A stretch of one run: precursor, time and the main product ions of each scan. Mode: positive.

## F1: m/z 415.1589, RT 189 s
m/z | интенсивность
:-: | :-:
150.0368 | 999
178.0315 | 912
159.0658 | 489
216.1204 | 471
179.0301 | 264
99.0441 | 236
145.0510 | 169
105.0796 | 161
312.1135 | 156
230.0331 | 151
217.1228 | 149
150.1445 | 136
86.0210 | 131
135.0756 | 131
180.0361 | 128
95.0830 | 125
143.0980 | 125
281.9636 | 120
341.2343 | 120
124.9711 | 113
102.0899 | 110
115.0412 | 108
136.0280 | 108
137.0593 | 105
145.0738 | 105
170.0245 | 105
228.1197 | 105
109.0086 | 102
234.0930 | 102
111.9815 | 100
192.0436 | 100
223.0829 | 100
317.2400 | 100
271.0620 | 97
115.0472 | 92
310.0883 | 90

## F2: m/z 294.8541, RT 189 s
m/z | интенсивность
:-: | :-:
123.1149 | 999
145.0484 | 905
143.0924 | 886
102.0923 | 748
202.1065 | 679
101.0217 | 559
124.1203 | 490
203.1121 | 478
159.0637 | 465
129.1123 | 358
128.1056 | 333
127.0579 | 327
99.0454 | 320
184.1658 | 308
216.1191 | 289
95.0830 | 270
184.1069 | 270
284.1943 | 264
234.1600 | 245
127.0355 | 239
146.0488 | 232
115.0351 | 220
123.1333 | 220
228.1232 | 220
245.1469 | 214
120.0498 | 207
272.8574 | 201
227.1322 | 189
272.9232 | 189
279.1465 | 189
285.1846 | 189
107.0474 | 182
103.8549 | 170
202.2601 | 170
201.1097 | 132
213.1596 | 119

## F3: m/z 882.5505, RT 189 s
m/z | интенсивность
:-: | :-:
385.2700 | 999
271.1668 | 515
299.2040 | 494
356.8850 | 494
427.7544 | 494
500.8015 | 484
216.1369 | 463
91.9820 | 452
284.1771 | 452
466.8472 | 452
882.5535 | 452
733.6517 | 431
523.0335 | 410
690.7749 | 410
192.8803 | 400
386.2682 | 379
373.0595 | 368
228.1322 | 347
665.7239 | 337
879.9955 | 326
286.1871 | 284
638.0801 | 284
102.0917 | 273
216.1164 | 273
514.8315 | 273
578.7573 | 263
324.2228 | 242
585.3599 | 221
372.4101 | 210
654.7030 | 210
485.2944 | 168
499.3021 | 168
556.8515 | 158
504.5058 | 53

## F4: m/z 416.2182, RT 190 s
m/z | интенсивность
:-: | :-:
178.0305 | 999
216.1225 | 665
159.0643 | 599
145.0474 | 465
202.1058 | 398
150.0359 | 394
115.0428 | 280
217.1229 | 240
102.0898 | 230
99.0440 | 204
180.0267 | 192
128.1055 | 135
179.0353 | 129
315.9437 | 125
228.1244 | 117
122.0754 | 113
146.0490 | 110
143.0455 | 106
229.1213 | 106
164.0158 | 104
100.0447 | 102
123.1135 | 102
335.8071 | 102
137.0676 | 100
416.2180 | 100
175.0409 | 94
151.0443 | 92
100.0706 | 88
163.0486 | 88
203.1130 | 88
133.0452 | 86
101.0246 | 85
103.0955 | 85
160.0660 | 85
61.0134 | 83
58.8914 | 81

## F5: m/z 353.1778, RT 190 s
m/z | интенсивность
:-: | :-:
144.0803 | 999
182.0945 | 195
178.0842 | 181
321.1541 | 179
284.1233 | 164
222.1285 | 153
239.0849 | 151
217.0977 | 138
116.0534 | 135
91.0186 | 125
180.0765 | 120
244.0853 | 116
163.0588 | 111
278.1298 | 109
99.0478 | 105
156.0846 | 105
119.1333 | 103
145.0833 | 98
168.0873 | 98
265.1436 | 98
117.0612 | 96
145.0474 | 96
157.0709 | 96
170.0971 | 96
203.1045 | 96
274.1114 | 96
285.1765 | 96
293.1652 | 96
75.9400 | 94
123.1200 | 90
124.0427 | 90
290.0553 | 90
103.0492 | 87
219.0994 | 87
155.0569 | 85
206.0880 | 85

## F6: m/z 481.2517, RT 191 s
m/z | интенсивность
:-: | :-:
313.1992 | 999
378.2943 | 856
426.0476 | 750
316.3507 | 714
328.1985 | 696
204.9923 | 678
336.7962 | 642
202.1044 | 607
271.8423 | 589
344.1819 | 589
466.7394 | 571
168.9724 | 517
368.8426 | 464
230.0662 | 321
479.2230 | 285
339.2113 | 232

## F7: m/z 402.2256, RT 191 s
m/z | интенсивность
:-: | :-:
331.1994 | 999
332.2046 | 663
329.2234 | 414
102.0917 | 400
282.9067 | 385
274.0092 | 328
149.0757 | 321
227.0272 | 307
240.0472 | 285
299.1938 | 285
171.0641 | 271
226.1433 | 264
341.2342 | 264
288.1597 | 257
302.0650 | 257
248.0661 | 250
296.7853 | 250
365.9013 | 250
247.1797 | 228
202.0987 | 221
286.9147 | 200
319.0718 | 185
354.1490 | 185
242.9981 | 164
135.0616 | 143
330.4018 | 121
203.0647 | 71

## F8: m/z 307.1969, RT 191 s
m/z | интенсивность
:-: | :-:
116.1055 | 999
159.0615 | 569
217.1211 | 541
123.1158 | 409
216.1224 | 409
202.1073 | 381
102.0900 | 347
126.0480 | 347
145.0485 | 333
134.1103 | 319
165.9716 | 319
99.0427 | 305
102.0253 | 298
115.0384 | 291
133.9698 | 291
246.1138 | 291
142.1353 | 284
146.1233 | 284
107.0844 | 278
248.8944 | 270
144.0614 | 257
232.9067 | 250
101.0246 | 243
104.0984 | 243
186.1157 | 243
160.0685 | 215
298.2100 | 201
224.9686 | 187
255.8887 | 146
123.0118 | 125
159.1381 | 76
201.0814 | 69

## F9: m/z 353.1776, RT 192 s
m/z | интенсивность
:-: | :-:
144.0809 | 999
145.0824 | 253
143.0730 | 215
182.1000 | 139
278.1179 | 126
210.1172 | 112
170.0951 | 102
143.0934 | 98
115.0556 | 92
285.6924 | 92
232.2573 | 89
254.1819 | 83
115.0159 | 82
178.0903 | 82
90.9712 | 80
261.9095 | 80
156.0989 | 79
250.0955 | 77
117.0698 | 70
171.0981 | 70
181.0834 | 70
263.9104 | 70
346.1419 | 70
69.9889 | 69
126.9861 | 69
192.0850 | 69
226.8864 | 69
228.1289 | 67
111.1281 | 66
213.9595 | 66
130.0629 | 64
184.1010 | 64
217.1263 | 64
284.1306 | 63

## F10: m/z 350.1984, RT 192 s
m/z | интенсивность
:-: | :-:
144.0802 | 999
202.1071 | 718
143.0934 | 631
99.0423 | 467
123.1179 | 399
145.0500 | 388
178.0874 | 279
115.0415 | 243
159.0676 | 218
204.0815 | 207
216.1184 | 207
182.0904 | 205
102.0903 | 169
224.1038 | 164
156.1046 | 153
158.0992 | 147
172.0810 | 145
191.0712 | 145
210.0847 | 142
110.9183 | 139
249.1207 | 139
103.0533 | 136
63.0941 | 126
128.0515 | 123
101.9309 | 120
190.0821 | 117
242.1396 | 117
89.9093 | 115
117.0710 | 115
210.1136 | 115
284.1838 | 115
342.2683 | 115
193.1402 | 112
129.0670 | 109
209.1281 | 109
217.1301 | 109

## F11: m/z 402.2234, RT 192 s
m/z | интенсивность
:-: | :-:
331.1952 | 999
165.1164 | 372
221.0216 | 372
272.2003 | 329
382.8569 | 317
91.8923 | 299
109.0460 | 292
146.1113 | 286
156.1046 | 286
84.9371 | 280
257.0682 | 274
106.0715 | 268
151.0043 | 268
288.9684 | 250
203.0614 | 238
289.1544 | 238
155.0644 | 231
185.1152 | 231
375.2386 | 225
321.2087 | 219
333.1936 | 219
215.0585 | 213
325.2271 | 213
332.2073 | 207
135.0525 | 195
145.0522 | 195
149.0734 | 171
239.0954 | 165
303.1108 | 152
305.2318 | 134
129.1326 | 122
331.9450 | 104
331.3542 | 97
242.0591 | 85
152.8664 | 73
246.9577 | 73

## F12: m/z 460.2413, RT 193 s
m/z | интенсивность
:-: | :-:
246.1338 | 999
247.1270 | 329
400.8177 | 329
239.0893 | 322
102.0917 | 297
115.0351 | 297
333.0011 | 284
284.1876 | 277
216.1252 | 271
89.0808 | 258
161.1027 | 258
124.0339 | 251
179.8989 | 251
206.1025 | 251
95.0849 | 245
203.1074 | 245
246.1670 | 245
337.9846 | 245
141.0152 | 232
282.8902 | 232
258.9417 | 219
346.8978 | 219
358.8995 | 200
381.8761 | 187
218.1725 | 142
216.1457 | 116
385.2401 | 116

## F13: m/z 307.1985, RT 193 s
m/z | интенсивность
:-: | :-:
116.1059 | 999
202.1057 | 697
115.0373 | 400
123.1180 | 331
159.0670 | 308
237.1115 | 303
117.1109 | 285
203.1046 | 285
228.1263 | 268
234.9557 | 263
99.0428 | 257
145.0499 | 257
179.1043 | 245
134.9415 | 240
163.0208 | 240
176.0911 | 234
102.0970 | 228
113.8555 | 228
227.8709 | 228
216.1253 | 211
185.0123 | 177
116.8891 | 108
203.2408 | 74
246.8546 | 57

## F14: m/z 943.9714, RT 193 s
m/z | интенсивность
:-: | :-:
943.9830 | 999
537.4199 | 328
107.9658 | 319
452.8695 | 303
599.8228 | 303
342.2095 | 295
732.9514 | 279
356.8626 | 254
570.7411 | 229
771.7755 | 229
716.7258 | 221
437.8495 | 213
526.2296 | 188
682.8155 | 180
535.8661 | 123
539.8543 | 123
624.6027 | 41

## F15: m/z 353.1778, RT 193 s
m/z | интенсивность
:-: | :-:
144.0804 | 999
145.0475 | 280
210.1122 | 242
99.0419 | 214
178.0833 | 203
284.1244 | 189
145.0832 | 180
169.0812 | 176
239.0819 | 157
229.1405 | 146
168.0762 | 132
182.0973 | 132
136.0768 | 130
142.0633 | 130
158.1030 | 130
78.1008 | 128
292.1353 | 123
252.1046 | 121
116.0535 | 116
154.0672 | 116
161.0573 | 116
95.0850 | 114
208.1334 | 114
278.1180 | 114
143.0734 | 112
170.0977 | 112
117.0694 | 110
139.8406 | 110
157.0810 | 110
204.1015 | 110
259.0987 | 110
261.1186 | 110
130.0685 | 107
148.0763 | 107
183.1015 | 107
206.0940 | 105

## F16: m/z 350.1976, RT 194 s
m/z | интенсивность
:-: | :-:
144.0807 | 999
202.1066 | 263
143.0925 | 223
99.0413 | 164
210.1194 | 147
159.0640 | 145
123.1139 | 139
217.0861 | 133
245.1552 | 130
162.0794 | 124
252.1098 | 124
315.1626 | 124
48.9278 | 122
103.0594 | 122
243.1473 | 120
228.1203 | 118
146.0560 | 116
256.8737 | 116
327.2224 | 114
178.0866 | 111
145.0787 | 107
89.0414 | 103
90.9731 | 101
292.1304 | 99
124.0361 | 95
215.0820 | 95
180.0752 | 93
204.9811 | 93
219.1055 | 93
217.1247 | 90
223.8715 | 90
222.1074 | 88
227.1353 | 88
129.0626 | 86
144.1081 | 86
203.1160 | 86

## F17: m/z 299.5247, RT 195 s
m/z | интенсивность
:-: | :-:
123.1189 | 999
116.1074 | 730
202.1084 | 696
102.0925 | 348
229.1255 | 320
216.9659 | 309
86.9762 | 303
145.0499 | 286
143.0885 | 281
176.9823 | 281
215.9205 | 281
91.0528 | 258
156.0997 | 247
99.0459 | 236
113.0901 | 236
98.9687 | 230
124.1182 | 225
159.0604 | 225
216.1238 | 225
183.1086 | 219
109.9040 | 208
113.9766 | 208
137.1260 | 208
115.0372 | 196
117.1108 | 185
128.0988 | 180
228.1263 | 62

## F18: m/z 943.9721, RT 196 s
m/z | интенсивность
:-: | :-:
943.9763 | 999
647.8007 | 401
697.4560 | 357
633.7291 | 343
379.4299 | 328
502.7686 | 314
646.7677 | 299
165.0909 | 292
132.9811 | 284
629.8419 | 284
303.9120 | 277
301.2116 | 270
654.8104 | 270
738.6367 | 270
199.0939 | 262
159.0605 | 248
243.9363 | 248
501.1766 | 248
708.1144 | 248
790.6509 | 248
864.5772 | 248
708.2362 | 233
728.0347 | 233
507.6987 | 219
560.7901 | 219
703.7463 | 219
708.8137 | 219
780.7760 | 219
640.0429 | 211
763.5479 | 211
674.6642 | 204
716.0974 | 204
604.7221 | 197
728.9964 | 197
929.0355 | 197
702.5482 | 190

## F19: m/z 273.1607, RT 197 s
m/z | интенсивность
:-: | :-:
185.1194 | 999
184.1190 | 961
170.0973 | 924
198.1107 | 924
181.2336 | 886
212.1150 | 867
130.0640 | 829
138.0880 | 829
226.1526 | 792
100.0747 | 754
171.1072 | 754
202.1103 | 754
214.1373 | 754
198.9339 | 735
109.0481 | 679
200.0978 | 660
234.9436 | 641
91.9401 | 622
128.0629 | 622
196.1114 | 585
152.9034 | 565
145.0523 | 509
172.1124 | 490
188.0160 | 434
202.2037 | 321
177.8997 | 264
172.1438 | 207

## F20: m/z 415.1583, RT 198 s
m/z | интенсивность
:-: | :-:
178.0312 | 999
150.0380 | 411
180.0371 | 139
310.0856 | 136
151.0446 | 118
109.0096 | 112
179.0369 | 99
223.0872 | 81
109.1001 | 76
206.0054 | 74
83.9221 | 73
297.9525 | 73
177.0379 | 70
311.0912 | 70
45.9236 | 68
192.0453 | 68
202.1112 | 68
267.0367 | 68
301.1389 | 63
152.0361 | 60
169.8585 | 60
183.1113 | 60
191.0410 | 58
266.0651 | 58
328.1051 | 58
78.8890 | 57
94.0379 | 57
215.0878 | 57
300.3416 | 57
372.0877 | 57
193.0380 | 55
146.8171 | 53
284.0330 | 53
103.9443 | 50
117.0570 | 50
268.0622 | 50

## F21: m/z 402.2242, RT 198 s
m/z | интенсивность
:-: | :-:
331.1987 | 999
203.0666 | 527
109.0433 | 482
332.1961 | 482
174.0885 | 467
341.9813 | 263
149.0758 | 253
296.8713 | 249
255.0554 | 239
150.0251 | 229
348.3674 | 224
123.1179 | 214
172.0079 | 209
289.1647 | 199
290.1810 | 199
234.0870 | 189
202.1159 | 184
124.0650 | 179
232.0875 | 174
372.1761 | 174
147.0608 | 169
268.1730 | 169
288.1604 | 169
333.2046 | 159
148.0763 | 149
165.1881 | 149
188.0405 | 144
194.0847 | 144
274.8766 | 144
145.0211 | 119
332.9685 | 85
55.9744 | 75
173.8847 | 25

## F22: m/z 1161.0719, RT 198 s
m/z | интенсивность
:-: | :-:
239.0882 | 999
241.0686 | 283
858.3787 | 171
138.1721 | 165
291.1175 | 151
239.1548 | 140
242.0672 | 138
582.3687 | 138
240.1492 | 124
585.3505 | 121
240.0043 | 113
240.0932 | 110
241.0971 | 110
528.9589 | 110
614.2398 | 105
182.0947 | 99
946.7607 | 96
800.7342 | 94
967.4191 | 94
908.3680 | 88
1115.1376 | 85
690.6653 | 80
758.7703 | 69
850.9482 | 69
639.8011 | 66
642.4923 | 58
923.0087 | 58
377.7220 | 55
1032.4707 | 50
1055.0278 | 47
1158.6436 | 36
679.5117 | 30
770.2557 | 22
835.0219 | 22

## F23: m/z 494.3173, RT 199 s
m/z | интенсивность
:-: | :-:
192.1049 | 999
157.1022 | 221
163.1443 | 201
119.0176 | 199
162.1335 | 183
163.1112 | 170
133.1038 | 164
169.1059 | 141
177.1544 | 135
149.1536 | 130
119.0872 | 117
149.0980 | 117
137.1306 | 115
318.9476 | 115
123.1157 | 110
137.1003 | 110
161.0926 | 110
165.1267 | 110
172.1306 | 110
177.1269 | 110
360.2432 | 110
135.1192 | 108
159.0805 | 108
225.1031 | 108
227.1799 | 108
145.8997 | 106
145.0954 | 104
147.1163 | 104
173.0432 | 104
231.2029 | 104
233.0011 | 104
233.2016 | 104
326.9128 | 104
179.1415 | 102
211.1449 | 102
58.0877 | 99

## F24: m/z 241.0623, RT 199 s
m/z | интенсивность
:-: | :-:
193.0865 | 999
196.1116 | 594
181.0897 | 584
197.9749 | 471
103.0533 | 462
182.1107 | 462
207.1009 | 462
101.0026 | 452
148.0957 | 452
182.0915 | 452
131.0760 | 434
211.1304 | 424
239.1513 | 424
95.0500 | 415
178.0857 | 377
192.1127 | 358
132.0829 | 349
140.9537 | 349
185.0908 | 349
227.1263 | 339
180.0831 | 330
162.1304 | 320
194.0736 | 320
237.1360 | 320
217.9462 | 311
192.9467 | 302
194.0985 | 292
179.0841 | 273
191.0795 | 264
198.1261 | 264
165.0755 | 254
208.1075 | 245
183.0601 | 236
183.0978 | 226
192.9660 | 160
184.1119 | 113

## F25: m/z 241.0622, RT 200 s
m/z | интенсивность
:-: | :-:
239.1552 | 999
196.1086 | 710
118.0657 | 675
180.0796 | 605
133.0853 | 491
195.0924 | 491
120.0781 | 456
178.0714 | 447
165.0718 | 438
200.1061 | 438
206.0967 | 438
130.0684 | 430
131.0692 | 430
132.0828 | 412
226.2122 | 412
189.9695 | 394
193.0829 | 394
179.0869 | 377
138.9217 | 368
138.9616 | 368
226.1194 | 359
208.1100 | 350
209.1050 | 350
192.9079 | 342
165.0345 | 324
181.0839 | 324
155.9728 | 307
212.1119 | 298
207.0980 | 289
224.1395 | 289
147.1114 | 280
198.0000 | 280
185.9745 | 272
182.0946 | 263
233.0830 | 254
91.0566 | 237

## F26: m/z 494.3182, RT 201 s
m/z | интенсивность
:-: | :-:
192.1044 | 999
119.0144 | 420
193.1076 | 319
133.1000 | 275
227.1774 | 246
161.1313 | 215
177.1287 | 176
194.0957 | 176
159.1172 | 159
145.0996 | 152
175.1177 | 152
215.1636 | 152
233.0465 | 142
63.9682 | 138
201.1605 | 133
178.1385 | 130
109.1012 | 125
151.0629 | 125
175.1467 | 125
176.1174 | 125
158.1004 | 123
54.0449 | 121
85.0582 | 118
94.9916 | 118
108.0320 | 118
229.1946 | 118
279.1265 | 118
149.0987 | 116
199.1443 | 111
205.1206 | 111
221.2317 | 111
137.0979 | 109
150.0982 | 109
95.0847 | 106
121.1119 | 106
123.1156 | 106

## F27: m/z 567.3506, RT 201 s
m/z | интенсивность
:-: | :-:
567.3589 | 999
285.1785 | 826
284.1948 | 812
202.1020 | 719
485.2798 | 633
486.2710 | 539
158.9750 | 388
160.0710 | 381
228.1262 | 381
284.1836 | 374
368.2848 | 374
95.0810 | 367
239.0852 | 352
185.1178 | 331
227.1322 | 331
255.0584 | 331
123.1179 | 316
284.1761 | 316
311.1863 | 316
487.2914 | 316
371.9493 | 309
486.3183 | 309
124.1181 | 302
318.8195 | 302
548.4013 | 302
433.3048 | 295
490.3409 | 295
449.3351 | 288
232.1237 | 280
270.8490 | 280
511.2924 | 273
121.0794 | 266
515.0844 | 266
417.8829 | 259
245.1475 | 251
445.2567 | 251

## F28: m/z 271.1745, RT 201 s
m/z | интенсивность
:-: | :-:
198.1243 | 999
226.1622 | 833
185.1204 | 809
196.1109 | 495
168.0836 | 453
183.1067 | 375
171.0991 | 365
212.1413 | 342
117.9415 | 273
132.0553 | 240
172.1123 | 236
109.0002 | 227
170.0971 | 222
211.1309 | 222
186.1347 | 217
169.0811 | 213
184.1127 | 213
197.1164 | 213
132.0736 | 208
213.1452 | 204
102.1058 | 199
195.1758 | 190
212.1090 | 190
216.9394 | 185
246.1232 | 185
174.1603 | 180
151.0605 | 176
50.9504 | 166
106.0653 | 166
185.9121 | 166
210.1337 | 162
199.1243 | 139
195.8995 | 134
252.8667 | 134
180.9200 | 111
182.0945 | 111

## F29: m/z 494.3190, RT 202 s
m/z | интенсивность
:-: | :-:
192.1056 | 999
119.0158 | 714
119.0823 | 279
107.0817 | 219
139.0719 | 214
163.1071 | 208
173.1347 | 192
187.1478 | 189
163.1252 | 164
185.1232 | 153
73.0268 | 148
121.1028 | 148
175.1150 | 148
229.1916 | 140
258.2195 | 137
262.9444 | 137
285.2181 | 137
353.1796 | 137
67.0840 | 134
133.0987 | 134
177.1637 | 134
230.1629 | 134
147.1129 | 131
223.1839 | 131
123.0759 | 129
201.1569 | 129
123.1178 | 126
134.1103 | 126
161.0950 | 123
195.0980 | 123
286.2139 | 123
109.1039 | 120
135.1221 | 120
316.0251 | 120
131.0896 | 118
145.0977 | 118

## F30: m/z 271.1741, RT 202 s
m/z | интенсивность
:-: | :-:
185.1196 | 999
184.1126 | 810
198.1246 | 693
186.1265 | 567
226.1583 | 540
141.0978 | 495
171.0746 | 468
225.1458 | 459
174.9886 | 441
121.0659 | 432
177.8331 | 423
196.1084 | 414
199.1286 | 405
168.9620 | 396
210.1250 | 396
212.0596 | 378
213.1451 | 378
218.1018 | 378
170.0997 | 351
169.0862 | 342
182.0963 | 342
98.9686 | 306
156.9762 | 306
170.9626 | 306
212.1408 | 306
250.9459 | 279
185.8877 | 252
182.0193 | 225
178.0801 | 216
179.1627 | 180
182.0623 | 153
181.0860 | 81
181.9334 | 81

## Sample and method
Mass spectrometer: maXis
Preparation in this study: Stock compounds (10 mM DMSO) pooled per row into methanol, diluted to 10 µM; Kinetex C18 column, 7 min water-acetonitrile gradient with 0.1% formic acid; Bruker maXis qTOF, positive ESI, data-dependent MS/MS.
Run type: standard
Dose: 10 µM
Extract: methanol
Data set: NIH Pharmacologically Active Library
